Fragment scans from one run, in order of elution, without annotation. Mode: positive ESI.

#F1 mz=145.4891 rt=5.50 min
106.969, 50
115.973, 32
116.967, 52
118.063, 21
121.971, 66
122.021, 41
124.975, 100
133.984, 51
142.988, 73

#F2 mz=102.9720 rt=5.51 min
79.020, 28
84.961, 100
88.027, 22
97.030, 59
102.969, 50

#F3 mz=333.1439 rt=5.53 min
109.063, 41
111.118, 24
238.868, 42
261.854, 40
278.815, 9
294.892, 19
296.228, 21
305.196, 20
308.893, 27
309.304, 7
314.163, 16
325.126, 17
331.209, 100
333.146, 24

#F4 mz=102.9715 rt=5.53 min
79.016, 65
81.016, 76
84.960, 100
88.025, 94
99.025, 35

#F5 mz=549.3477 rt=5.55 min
233.126, 21
237.069, 20
248.134, 18
250.161, 18
250.961, 23
373.180, 21
408.836, 18
437.847, 20
517.779, 17
519.491, 19
539.766, 18
547.284, 17
547.340, 34
549.346, 100

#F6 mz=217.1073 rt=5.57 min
109.102, 6
174.972, 3
180.953, 5
186.125, 4
190.107, 6
194.103, 7
194.977, 8
198.961, 4
201.953, 11
209.097, 1
217.104, 100

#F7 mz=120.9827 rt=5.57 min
84.961, 93
84.979, 14
88.023, 11
93.929, 3
100.867, 6
101.013, 15
102.969, 32
103.973, 10
120.981, 100

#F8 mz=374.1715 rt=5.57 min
97.098, 25
109.101, 20
237.864, 21
255.147, 23
268.117, 21
333.137, 42
334.145, 23
351.149, 86
352.170, 20
362.201, 22
369.156, 51
371.167, 26
372.224, 28
372.310, 100

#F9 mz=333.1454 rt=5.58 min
123.019, 61
144.111, 71
159.040, 67
189.104, 100
251.173, 63
253.213, 66
258.144, 81
262.863, 54
286.886, 100
295.920, 69
314.933, 91
315.127, 87
322.133, 53
330.934, 53

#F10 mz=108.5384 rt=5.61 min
79.020, 96
88.024, 100
89.964, 72
101.029, 42
102.044, 10

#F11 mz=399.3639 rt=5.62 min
146.121, 7
256.879, 7
273.078, 7
283.901, 6
296.296, 100
297.298, 23
301.910, 6
302.921, 8
332.898, 6
353.192, 7
367.157, 6
381.000, 6
397.340, 13
399.358, 10

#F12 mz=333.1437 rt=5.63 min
197.130, 24
208.894, 22
209.049, 17
245.887, 19
275.899, 25
305.887, 23
312.901, 20
314.880, 20
315.136, 21
315.190, 19
315.352, 18
318.894, 40
331.209, 31
333.143, 100

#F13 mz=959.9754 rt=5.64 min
292.249, 8
339.157, 7
498.758, 6
600.110, 8
744.327, 6
755.027, 10
787.348, 6
790.274, 9
834.604, 8
870.624, 8
882.286, 7
939.044, 6
957.874, 11
959.972, 100

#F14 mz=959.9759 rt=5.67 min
448.816, 13
544.741, 13
552.716, 25
622.755, 17
693.163, 14
722.707, 18
740.200, 18
779.827, 15
845.107, 19
876.787, 14
897.824, 19
956.018, 14
957.480, 14
959.965, 100

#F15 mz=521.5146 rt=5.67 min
104.110, 53
178.058, 43
283.904, 44
292.903, 41
301.979, 37
356.166, 47
434.770, 61
455.488, 44
472.805, 56
479.919, 45
498.492, 100
503.058, 37
507.504, 72
518.998, 41

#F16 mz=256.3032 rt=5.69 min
76.076, 9
133.067, 5
186.907, 5
196.952, 5
197.185, 5
200.930, 4
210.065, 5
225.104, 5
237.075, 5
241.210, 7
241.929, 4
245.095, 6
254.217, 4
256.300, 100

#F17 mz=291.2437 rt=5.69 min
185.900, 28
189.167, 15
195.165, 15
219.175, 15
231.217, 15
232.216, 20
259.899, 17
260.919, 17
269.915, 19
271.153, 15
279.145, 20
279.922, 18
280.932, 18
291.244, 100

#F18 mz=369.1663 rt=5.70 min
123.110, 6
184.939, 5
202.951, 8
245.177, 6
294.278, 11
301.903, 6
333.139, 39
347.241, 6
348.396, 8
351.151, 100
359.892, 7
360.369, 6
367.241, 6
369.165, 45

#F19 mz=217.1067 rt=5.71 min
149.019, 6
172.031, 9
194.111, 7
198.969, 10
217.105, 100

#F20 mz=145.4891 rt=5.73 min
85.961, 39
98.031, 35
118.066, 46
121.970, 28
122.003, 40
123.014, 10
133.979, 100
142.985, 84

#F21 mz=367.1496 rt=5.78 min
158.127, 9
184.935, 10
223.131, 11
243.164, 14
261.180, 16
269.180, 26
279.181, 21
285.135, 10
287.190, 59
299.140, 10
305.201, 31
349.133, 15
365.252, 17
367.147, 100

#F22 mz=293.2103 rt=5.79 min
151.070, 16
159.976, 18
198.892, 15
203.956, 17
219.895, 27
222.993, 20
232.928, 18
261.913, 17
262.915, 19
266.954, 25
273.137, 12
275.060, 18
275.201, 28
293.210, 100

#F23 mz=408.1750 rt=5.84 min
111.001, 22
223.925, 22
229.237, 30
287.206, 27
299.907, 25
305.204, 35
308.910, 24
333.872, 29
367.147, 100
368.177, 28
377.194, 23
385.162, 87
406.161, 29
406.263, 27

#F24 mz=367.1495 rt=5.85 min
216.086, 14
221.130, 14
225.158, 41
259.155, 17
261.173, 21
262.174, 14
287.188, 31
302.876, 12
305.199, 57
323.206, 16
337.885, 13
345.940, 17
349.134, 15
367.147, 100

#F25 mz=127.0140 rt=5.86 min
89.967, 89
96.970, 100
100.932, 19
109.028, 89
118.008, 94

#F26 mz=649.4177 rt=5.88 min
211.057, 3
221.137, 3
299.900, 3
313.883, 3
342.838, 4
388.883, 3
415.755, 3
429.836, 3
449.250, 3
467.838, 4
503.781, 4
534.792, 3
603.233, 3
649.412, 100

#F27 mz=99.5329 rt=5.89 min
79.019, 32
82.013, 6
83.015, 14
87.002, 23
88.023, 100
97.030, 93

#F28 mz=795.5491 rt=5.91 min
415.096, 4
447.874, 4
469.345, 6
472.173, 4
477.308, 5
556.854, 4
595.250, 4
604.783, 5
629.188, 4
686.064, 6
748.840, 5
756.268, 4
793.486, 12
795.540, 100

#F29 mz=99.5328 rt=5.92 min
79.020, 59
80.016, 20
88.023, 100
89.021, 29
97.028, 32

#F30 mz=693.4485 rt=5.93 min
133.091, 2
193.055, 3
241.160, 2
351.180, 2
389.837, 2
419.764, 2
432.732, 2
442.086, 2
493.258, 3
511.609, 2
546.832, 2
588.259, 2
691.240, 3
693.439, 100

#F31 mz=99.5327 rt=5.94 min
79.019, 2
88.025, 100
88.884, 4
96.008, 15
97.031, 40
97.944, 3

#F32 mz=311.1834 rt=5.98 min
117.997, 12
126.983, 21
152.070, 18
219.055, 16
227.085, 14
227.199, 12
237.069, 12
258.903, 13
279.927, 17
283.896, 25
293.903, 13
300.901, 14
307.099, 30
311.185, 100

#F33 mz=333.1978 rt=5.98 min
176.067, 100
207.049, 48
211.051, 37
211.100, 43
219.046, 39
223.046, 72
227.203, 33
233.104, 68
266.950, 31
285.059, 38
309.898, 37
311.184, 38
313.221, 35
331.205, 57

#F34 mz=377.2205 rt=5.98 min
233.105, 9
255.123, 8
263.083, 10
277.128, 13
293.829, 8
297.240, 100
298.241, 18
307.160, 10
311.182, 10
320.873, 8
321.892, 8
355.874, 8
369.891, 8
377.219, 39

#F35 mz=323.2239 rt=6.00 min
81.072, 12
145.023, 10
207.055, 14
233.071, 9
250.962, 8
251.080, 8
259.161, 7
277.096, 22
279.896, 6
279.923, 10
283.153, 6
287.187, 11
315.874, 10
323.219, 100

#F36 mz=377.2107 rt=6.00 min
166.930, 7
172.038, 8
204.876, 9
211.094, 7
227.200, 8
258.850, 7
263.082, 8
297.240, 100
298.246, 19
308.904, 6
311.862, 8
336.882, 6
360.965, 8
361.385, 7

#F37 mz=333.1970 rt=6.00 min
163.085, 15
167.062, 14
198.079, 17
205.032, 15
216.919, 13
227.200, 33
234.099, 16
243.073, 15
254.252, 13
277.111, 24
307.105, 17
331.218, 15
331.307, 16
333.194, 100

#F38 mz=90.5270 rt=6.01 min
79.019, 100
88.020, 74

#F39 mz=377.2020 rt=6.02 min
189.042, 6
193.035, 5
227.064, 6
255.114, 5
264.021, 8
264.882, 6
282.103, 5
297.240, 100
297.279, 9
298.243, 36
328.875, 7
332.852, 6
345.885, 7
369.064, 6

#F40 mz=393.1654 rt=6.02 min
153.049, 25
212.918, 40
218.125, 29
243.159, 43
259.157, 52
261.174, 43
269.244, 29
269.893, 28
287.191, 50
297.240, 44
305.199, 31
313.211, 36
331.218, 100
388.911, 38

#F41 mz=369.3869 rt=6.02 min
97.104, 6
121.106, 7
175.112, 6
280.929, 8
284.692, 7
286.037, 6
296.295, 100
297.297, 9
332.894, 8
335.069, 8
347.874, 6
353.273, 8
367.252, 11
369.384, 74

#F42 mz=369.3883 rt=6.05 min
125.097, 8
166.935, 9
167.930, 15
184.936, 9
272.840, 10
296.294, 100
296.915, 8
297.298, 25
308.908, 9
310.151, 8
314.862, 10
328.882, 8
351.185, 11
369.387, 68

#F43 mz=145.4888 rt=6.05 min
133.981, 100

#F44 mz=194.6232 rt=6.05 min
97.108, 41
116.986, 40
135.041, 18
158.976, 43
159.106, 57
172.975, 66
174.971, 100
174.993, 52
176.979, 57
177.991, 68
178.978, 28
179.059, 28
181.054, 37
185.059, 21

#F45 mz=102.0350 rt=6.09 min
79.025, 28
84.960, 100
88.025, 36
97.028, 45

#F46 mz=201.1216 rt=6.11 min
85.099, 22
109.099, 43
113.986, 55
137.131, 23
150.011, 79
164.977, 16
168.017, 100
170.021, 23
172.007, 24
181.082, 20
181.113, 41
190.114, 15
191.118, 26
199.118, 35

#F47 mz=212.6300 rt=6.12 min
95.088, 39
113.989, 21
132.000, 19
163.101, 20
168.019, 100
169.022, 21
190.115, 20
191.033, 39
192.111, 17
198.086, 15
199.115, 18
201.126, 16
206.982, 23
210.129, 17

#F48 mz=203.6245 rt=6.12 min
81.069, 19
95.088, 48
113.988, 21
118.017, 13
131.997, 14
150.010, 45
168.019, 100
173.029, 33
175.058, 17
181.106, 13
183.804, 17
184.970, 19
191.034, 84
201.089, 24

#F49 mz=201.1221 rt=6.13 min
111.115, 51
113.989, 64
119.961, 73
123.118, 95
161.999, 55
168.023, 100
173.022, 81
182.966, 37
182.984, 38
184.975, 48
186.033, 79
191.015, 35
193.198, 62
199.120, 52

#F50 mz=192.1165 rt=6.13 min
95.087, 20
113.986, 29
132.010, 29
134.008, 22
150.006, 51
150.058, 11
165.938, 28
168.016, 87
168.044, 16
172.974, 19
173.024, 10
174.974, 100
181.107, 24
190.118, 33

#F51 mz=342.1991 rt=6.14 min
163.078, 14
211.208, 14
213.086, 14
264.156, 8
267.155, 11
278.177, 10
291.907, 15
298.202, 27
299.210, 10
316.217, 24
317.220, 12
324.181, 24
334.223, 12
342.196, 100

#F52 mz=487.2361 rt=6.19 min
266.963, 3
297.150, 3
309.278, 3
337.100, 3
361.785, 3
364.044, 3
407.269, 3
438.330, 3
452.833, 4
457.329, 3
481.213, 3
484.223, 4
485.220, 4
487.230, 100

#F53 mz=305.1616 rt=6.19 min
88.951, 6
171.013, 5
171.131, 5
187.109, 6
240.797, 3
245.142, 6
303.150, 7
305.157, 100

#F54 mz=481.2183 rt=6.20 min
225.155, 5
243.165, 10
261.172, 7
269.181, 4
279.183, 5
287.188, 7
331.216, 10
357.235, 4
375.239, 17
401.258, 15
402.255, 4
419.267, 16
420.272, 6
481.214, 100

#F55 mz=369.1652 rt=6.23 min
136.922, 31
189.076, 22
202.946, 24
211.958, 33
233.104, 24
242.110, 24
275.896, 24
290.182, 23
296.294, 73
348.893, 32
351.157, 29
352.411, 27
365.059, 26
369.161, 100

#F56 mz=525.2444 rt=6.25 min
225.152, 5
233.070, 5
243.165, 10
251.081, 8
261.174, 5
269.178, 10
287.188, 8
331.218, 8
375.247, 9
401.258, 9
419.270, 6
445.283, 32
446.283, 9
525.240, 100

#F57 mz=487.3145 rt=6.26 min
89.059, 12
239.143, 14
292.906, 12
310.909, 10
398.865, 15
399.231, 13
402.787, 10
406.967, 10
407.334, 100
408.338, 21
418.234, 10
449.858, 10
458.909, 15
485.313, 10

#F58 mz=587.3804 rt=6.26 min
183.135, 11
210.114, 11
229.172, 13
266.955, 13
273.854, 11
282.025, 12
430.266, 11
493.224, 10
543.623, 13
543.979, 10
571.305, 11
579.645, 14
584.794, 19
587.386, 100

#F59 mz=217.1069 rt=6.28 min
105.050, 14
109.101, 12
116.001, 9
192.961, 9
198.953, 11
200.925, 8
209.072, 6
211.111, 6
214.183, 5
214.918, 12
215.104, 2
217.105, 100

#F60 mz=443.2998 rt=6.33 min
149.152, 3
166.128, 5
244.905, 4
254.910, 4
283.836, 4
304.849, 5
338.345, 16
340.364, 3
349.835, 4
401.172, 6
419.175, 6
424.315, 3
434.338, 3
443.299, 100

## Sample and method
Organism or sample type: Homo sapiens
MS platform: maXis
This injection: method: C18 reverse phase, ESI positive, maXis; extract: ethanol-water 1:1; clinical group: healthy; material: facial skin swab
Title: Shiseido skin samples
